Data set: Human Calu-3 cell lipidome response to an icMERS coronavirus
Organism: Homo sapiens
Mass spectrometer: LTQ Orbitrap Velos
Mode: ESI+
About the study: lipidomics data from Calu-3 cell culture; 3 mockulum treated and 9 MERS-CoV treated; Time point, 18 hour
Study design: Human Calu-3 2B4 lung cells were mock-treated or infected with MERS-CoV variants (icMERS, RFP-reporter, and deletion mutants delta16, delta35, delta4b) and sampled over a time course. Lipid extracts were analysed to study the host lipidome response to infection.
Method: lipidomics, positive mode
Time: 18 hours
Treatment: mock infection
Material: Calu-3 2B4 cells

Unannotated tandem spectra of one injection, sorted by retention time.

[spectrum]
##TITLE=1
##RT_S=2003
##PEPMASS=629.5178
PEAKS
(363.2770,0.05)
(475.4699,0.14)
(476.4542,0.19)
(517.4995,0.11)
(518.4512,1.00)
(615.5639,0.03)

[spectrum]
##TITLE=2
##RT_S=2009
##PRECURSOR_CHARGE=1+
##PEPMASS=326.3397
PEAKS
(83.0750,0.03)
(97.0335,0.05)
(137.1055,0.04)
(228.2086,0.13)
(249.2678,0.08)
(251.0870,0.14)
(256.2552,0.04)
(266.2605,0.09)
(267.2623,1.00)
(284.3216,0.12)
(290.3478,0.05)
(308.3638,0.30)
(309.2646,0.12)

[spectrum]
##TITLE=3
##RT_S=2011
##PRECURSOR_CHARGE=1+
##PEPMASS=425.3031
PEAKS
(267.0640,0.04)
(285.2296,0.05)
(313.2321,0.13)
(319.3963,0.04)
(323.2875,0.04)
(325.2917,0.04)
(339.6626,0.04)
(341.2829,0.19)
(365.3267,0.10)
(368.2753,0.06)
(369.2651,1.00)
(370.3190,0.10)
(379.4290,0.04)
(383.3922,0.05)
(389.4395,0.06)
(397.4537,0.05)
(407.3614,0.51)
(408.4319,0.14)

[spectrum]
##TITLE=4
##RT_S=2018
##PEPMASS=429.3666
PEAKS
(156.0804,0.06)
(174.0876,0.31)
(209.0760,0.05)
(244.2402,0.05)
(297.2466,1.00)
(311.3422,0.17)
(318.9041,0.36)
(340.9803,0.60)
(342.0540,0.23)
(347.1429,0.05)
(359.1081,0.06)
(369.2151,0.07)
(371.0493,0.19)
(383.3072,0.05)
(385.7917,0.06)
(387.3058,0.05)
(411.2972,0.38)
(412.2856,0.20)

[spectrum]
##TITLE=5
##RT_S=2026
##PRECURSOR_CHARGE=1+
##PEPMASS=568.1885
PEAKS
(371.1204,0.36)
(507.5562,0.07)
(519.1179,1.00)
(549.5016,0.07)
(550.4534,0.12)
(551.4359,0.06)

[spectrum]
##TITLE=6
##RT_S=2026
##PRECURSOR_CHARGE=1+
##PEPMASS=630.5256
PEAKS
(363.2732,0.01)
(364.2791,0.01)
(432.3371,0.01)
(433.3394,0.01)
(454.9737,0.01)
(475.3975,0.03)
(476.4033,0.05)
(477.4083,0.02)
(501.4129,0.01)
(502.4152,0.01)
(518.4028,0.12)
(519.4051,0.12)
(558.4761,0.01)
(615.5037,0.01)
(616.5105,0.01)
(630.5277,1.00)

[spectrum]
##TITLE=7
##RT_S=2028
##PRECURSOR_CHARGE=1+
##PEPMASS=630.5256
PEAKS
(363.3269,0.04)
(364.3052,0.04)
(475.4901,0.09)
(476.4902,0.19)
(477.4646,0.13)
(517.5352,0.03)
(518.5056,0.58)
(519.5001,1.00)
(520.4898,0.09)
(616.5963,0.03)

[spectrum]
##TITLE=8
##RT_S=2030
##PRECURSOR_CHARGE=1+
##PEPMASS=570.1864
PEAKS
(371.2269,0.21)
(372.2110,0.10)
(373.1232,0.28)
(485.1386,0.08)
(505.2853,0.06)
(509.5175,0.11)
(511.2953,0.08)
(512.3940,0.10)
(513.4044,0.08)
(514.4020,0.08)
(520.0727,0.06)
(521.1597,1.00)
(526.1131,0.07)
(534.8945,0.07)
(551.4987,0.21)
(552.4898,0.32)
(553.5432,0.60)
(562.0264,0.13)

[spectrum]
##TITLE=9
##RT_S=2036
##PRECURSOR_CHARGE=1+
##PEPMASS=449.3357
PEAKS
(109.0733,0.04)
(123.0495,0.04)
(165.1866,0.03)
(291.2743,0.03)
(308.1458,0.03)
(335.3598,0.05)
(337.2813,0.03)
(347.3662,0.07)
(361.3443,0.06)
(375.4218,0.05)
(389.4366,0.31)
(390.6674,0.05)
(392.3913,0.05)
(393.2228,0.12)
(403.3278,0.04)
(431.4341,1.00)
(432.3481,0.08)
(433.2000,0.05)

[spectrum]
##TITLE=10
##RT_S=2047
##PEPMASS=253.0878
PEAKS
(59.0870,0.20)
(137.1408,0.06)
(138.0956,0.04)
(151.1507,0.07)
(155.1139,0.06)
(165.1585,0.05)
(169.0374,0.11)
(175.0701,0.05)
(178.1696,0.04)
(192.9766,0.39)
(195.0414,0.54)
(196.1732,0.25)
(207.1497,0.11)
(210.9940,0.56)
(211.7557,0.04)
(217.2200,0.14)
(225.1869,0.05)
(235.1775,1.00)

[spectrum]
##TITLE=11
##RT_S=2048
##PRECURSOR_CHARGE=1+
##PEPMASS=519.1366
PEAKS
(123.0942,0.04)
(281.0717,0.68)
(299.0616,0.14)
(444.3442,0.05)
(445.3319,0.05)
(447.4743,0.05)
(457.4752,0.04)
(458.4655,0.06)
(459.4068,0.13)
(461.3832,0.09)
(462.4428,0.07)
(463.2812,0.04)
(473.3967,0.05)
(475.2954,0.05)
(483.4169,0.06)
(501.4561,0.46)
(503.0150,1.00)
(503.8836,0.08)

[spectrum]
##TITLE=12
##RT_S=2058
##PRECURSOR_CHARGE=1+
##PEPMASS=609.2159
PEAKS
(184.1373,0.12)
(355.1364,0.12)
(396.4214,0.11)
(415.3447,0.13)
(521.4526,0.13)
(525.0616,0.13)
(527.3100,0.14)
(533.4857,0.15)
(551.4139,0.32)
(553.3599,0.22)
(564.8500,0.16)
(567.2628,0.11)
(573.5074,0.21)
(574.5320,0.10)
(590.5487,0.27)
(591.5649,1.00)
(592.4337,0.78)
(600.2654,0.13)
